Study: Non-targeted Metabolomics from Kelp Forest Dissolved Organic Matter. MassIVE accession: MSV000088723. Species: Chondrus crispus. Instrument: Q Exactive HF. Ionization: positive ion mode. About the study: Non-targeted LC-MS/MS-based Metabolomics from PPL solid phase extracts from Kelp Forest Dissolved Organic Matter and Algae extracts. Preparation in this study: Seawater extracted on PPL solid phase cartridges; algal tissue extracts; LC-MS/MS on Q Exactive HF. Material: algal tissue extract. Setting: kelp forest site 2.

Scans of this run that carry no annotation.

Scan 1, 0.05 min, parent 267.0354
strong (>30%): 73.047 91.058 229.001
medium (5-30%): 211.027 227.022 247.013 251.005 252.983 265.020 267.035

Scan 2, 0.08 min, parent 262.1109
strong (>30%): 73.047 91.058 239.095
medium (5-30%): 221.084
weak (<5%): 87.889 239.116 249.858

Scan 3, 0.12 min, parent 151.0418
strong (>30%): 73.047 75.044 81.071 93.055 95.086 100.936 109.065 123.081 151.041
medium (5-30%): 67.055

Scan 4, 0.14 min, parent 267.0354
strong (>30%): 73.047 91.058 229.001
medium (5-30%): 211.027 225.043 227.022 251.005 252.983 265.020 267.035

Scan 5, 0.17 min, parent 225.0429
strong (>30%): 225.043
weak (<5%): 73.047 75.044 91.058 93.055 207.033 209.011 211.008 220.764 220.785

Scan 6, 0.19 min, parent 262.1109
strong (>30%): 73.047 91.058 239.095
medium (5-30%): 221.085 224.272
weak (<5%): 61.088 170.189

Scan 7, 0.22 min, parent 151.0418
strong (>30%): 67.055 81.070 93.055 95.086 123.081 151.042
medium (5-30%): 75.044 105.071 109.065 109.102

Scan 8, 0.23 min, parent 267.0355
strong (>30%): 73.047 91.058 229.002
medium (5-30%): 211.027 225.042 227.022 251.004 252.983 265.020 267.035

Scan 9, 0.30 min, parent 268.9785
strong (>30%): 268.978
medium (5-30%): 224.279
weak (<5%): 94.907 155.028 190.886

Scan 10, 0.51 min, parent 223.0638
strong (>30%): 190.988 194.984 200.077 218.984
medium (5-30%): 162.993 172.082 190.092 200.973 218.088 218.180

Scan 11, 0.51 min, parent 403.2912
strong (>30%): 242.951 260.962 374.942
medium (5-30%): 240.953 258.964 259.965 261.963 278.972 318.952 375.943

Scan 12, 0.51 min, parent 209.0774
strong (>30%): 158.066 176.077 186.061
medium (5-30%): 140.056 162.994 168.051 204.072 209.078

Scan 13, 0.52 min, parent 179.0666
strong (>30%): 133.035 151.045 156.051 174.061
medium (5-30%): 115.024 138.040 174.025 179.065

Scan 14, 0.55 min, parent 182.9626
strong (>30%): 134.999 153.010 162.994
medium (5-30%): 98.978 116.989 144.983 172.978
weak (<5%): 126.973 160.082 178.074

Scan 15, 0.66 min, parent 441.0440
strong (>30%): 186.944 244.023
medium (5-30%): 80.948 169.985 170.970 172.966 220.067 222.041 242.007
weak (<5%): 277.090

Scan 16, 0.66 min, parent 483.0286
strong (>30%): 170.970 277.089
medium (5-30%): 97.029 186.944 447.040
weak (<5%): 80.948 228.928 237.010

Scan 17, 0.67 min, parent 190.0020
strong (>30%): 184.997
medium (5-30%): 156.965 166.986 174.976
weak (<5%): 60.081 77.009 89.009 100.025 190.002

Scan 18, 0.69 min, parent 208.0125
strong (>30%): 184.997 208.013
medium (5-30%): 166.986 190.002 203.007
weak (<5%): 135.077 174.975 190.061

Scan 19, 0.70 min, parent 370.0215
strong (>30%): 244.023
medium (5-30%): 170.970 222.041
weak (<5%): 74.097 164.920

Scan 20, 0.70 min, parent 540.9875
strong (>30%): 170.970 244.023
medium (5-30%): 186.944 217.212 245.026 303.326 431.917 504.593
weak (<5%): 85.031 222.041

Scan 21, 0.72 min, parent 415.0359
strong (>30%): 186.100 245.113
medium (5-30%): 209.092 230.089 415.036
weak (<5%): 137.071 150.078 151.087 184.083 197.092

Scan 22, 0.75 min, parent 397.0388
strong (>30%): 200.059
medium (5-30%): 138.022 152.038 182.048 222.040 255.096 277.090
weak (<5%): 154.034 212.055 303.314

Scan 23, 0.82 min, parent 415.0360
strong (>30%): 186.100 245.113
medium (5-30%): 209.092 230.090 415.037
weak (<5%): 137.071 151.087 152.071 184.084 199.107

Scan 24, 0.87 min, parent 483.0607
strong (>30%): 97.029 237.010
medium (5-30%): 329.057 483.061
weak (<5%): 55.045 195.000 224.863

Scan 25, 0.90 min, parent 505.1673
strong (>30%): 180.138 260.095
medium (5-30%): 121.065
weak (<5%): 60.082 210.049 224.056 260.126

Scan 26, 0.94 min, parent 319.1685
strong (>30%): 121.065 166.123 246.079
weak (<5%): 219.083 219.105 246.109

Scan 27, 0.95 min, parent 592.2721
strong (>30%): 180.138
medium (5-30%): 121.065 439.226
weak (<5%): 60.081 219.250 260.095

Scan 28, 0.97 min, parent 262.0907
strong (>30%): 121.065 180.138
medium (5-30%): 60.081 122.068 123.071 182.145 262.091
weak (<5%): 181.142

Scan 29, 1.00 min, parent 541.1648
strong (>30%): 143.047 282.077 541.166
medium (5-30%): 202.121 274.111
weak (<5%): 50.067 94.048 224.060 224.084 248.250

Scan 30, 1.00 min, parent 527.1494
strong (>30%): 143.047 282.077
medium (5-30%): 180.138 202.120
weak (<5%): 115.931 121.064 131.125 384.868 499.681 513.896

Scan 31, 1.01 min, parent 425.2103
strong (>30%): 121.065 180.138 260.095
medium (5-30%): 60.081
weak (<5%): 166.124 260.126

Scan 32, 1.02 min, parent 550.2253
strong (>30%): 180.138 260.095
medium (5-30%): 121.065 166.122 246.079
weak (<5%): 241.038 342.732

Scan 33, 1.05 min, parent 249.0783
strong (>30%): 122.068 167.126
medium (5-30%): 121.065 217.871 249.079
weak (<5%): 94.073 114.914 123.071 124.073 169.131

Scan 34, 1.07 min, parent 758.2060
strong (>30%): 143.047 188.105 268.061
medium (5-30%): 166.122 513.133
weak (<5%): 218.114 433.177

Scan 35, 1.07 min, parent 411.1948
strong (>30%): 121.065 166.123
medium (5-30%): 246.080

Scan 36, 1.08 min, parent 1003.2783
strong (>30%): 188.105 268.061 513.134
medium (5-30%): 143.046 166.122 542.435

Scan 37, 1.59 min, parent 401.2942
strong (>30%): 74.097
medium (5-30%): 183.163 220.960
weak (<5%): 99.027 147.186 277.755

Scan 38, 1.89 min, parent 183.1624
strong (>30%): 74.097
medium (5-30%): 57.071 113.964 131.975 155.975
weak (<5%): 72.938 123.080 138.055 159.945 159.969

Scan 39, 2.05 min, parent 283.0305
strong (>30%): 89.060 268.977
medium (5-30%): 203.843 218.980 219.006 266.998

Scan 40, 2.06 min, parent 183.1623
strong (>30%): 74.097
medium (5-30%): 57.071 113.964 131.975 155.975 159.969
weak (<5%): 72.938 138.055 159.945 177.957

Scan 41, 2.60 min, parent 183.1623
strong (>30%): 74.097
medium (5-30%): 57.071 72.938 113.964 131.974 155.976 159.970
weak (<5%): 159.945 168.089 177.957

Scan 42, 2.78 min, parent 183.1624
strong (>30%): 74.097 113.964
medium (5-30%): 57.071 72.938 131.974 141.959 155.975 159.946 159.970
weak (<5%): 56.943

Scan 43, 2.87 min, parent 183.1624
strong (>30%): 74.097
medium (5-30%): 57.071 72.938 113.964 131.974 155.975 159.969 177.956
weak (<5%): 123.081 138.055

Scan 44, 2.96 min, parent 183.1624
strong (>30%): 74.097
medium (5-30%): 56.943 57.071 72.938 113.964 131.975 155.976 159.969
weak (<5%): 138.055 159.945

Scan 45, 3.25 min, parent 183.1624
strong (>30%): 74.097 113.964
medium (5-30%): 56.943 72.938 90.948 97.969 131.974 155.975 159.969
weak (<5%): 138.055

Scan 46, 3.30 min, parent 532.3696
strong (>30%): 74.097
medium (5-30%): 57.071 303.335
weak (<5%): 89.060 89.108 224.852 311.036

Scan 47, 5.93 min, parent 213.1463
strong (>30%): 213.146
medium (5-30%): 88.076 155.943
weak (<5%): 158.184

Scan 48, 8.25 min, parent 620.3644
strong (>30%): 74.097 217.008
medium (5-30%): 57.071 303.339
weak (<5%): 94.887 250.130

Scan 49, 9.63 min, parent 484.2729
strong (>30%): 138.022 200.059
medium (5-30%): 152.038 164.038 182.048
weak (<5%): 89.060 108.012 201.163 285.220 303.334

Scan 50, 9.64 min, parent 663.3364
strong (>30%): 663.334
medium (5-30%): 543.387
weak (<5%): 138.025 142.938 276.225 292.908 303.336 304.173

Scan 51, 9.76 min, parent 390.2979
strong (>30%): 390.299
medium (5-30%): 74.097
weak (<5%): 51.893 72.958 76.945 91.018 107.990 263.287

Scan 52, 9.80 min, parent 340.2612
strong (>30%): 74.097 98.985
medium (5-30%): 57.071
weak (<5%): 155.047

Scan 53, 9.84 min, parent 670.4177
strong (>30%): 517.371
medium (5-30%): 184.074
weak (<5%): 68.095 86.097 250.850 303.316 303.349

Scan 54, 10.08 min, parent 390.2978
strong (>30%): 390.298
medium (5-30%): 74.097 218.256
weak (<5%): 67.072 303.343 372.289

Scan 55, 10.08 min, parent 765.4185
strong (>30%): 74.097 184.074 765.417
medium (5-30%): 86.097 185.076 198.863 524.975
weak (<5%): 88.981

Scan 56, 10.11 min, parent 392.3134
strong (>30%): 392.314
medium (5-30%): 74.097 250.178 264.193
weak (<5%): 83.047 84.936 108.136 223.276 259.796 327.285

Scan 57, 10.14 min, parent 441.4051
strong (>30%): 74.097 216.754
medium (5-30%): 57.071 82.940 110.852 269.069 303.317 303.355

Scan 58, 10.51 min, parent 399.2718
strong (>30%): 71.086 74.097 125.897 303.335 315.157
medium (5-30%): 374.231

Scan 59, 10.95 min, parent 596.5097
strong (>30%): 74.097 217.087
medium (5-30%): 57.071 189.840 303.320 468.129
weak (<5%): 62.926

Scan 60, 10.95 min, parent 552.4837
strong (>30%): 74.097
medium (5-30%): 57.071 217.001
weak (<5%): 303.309 303.342
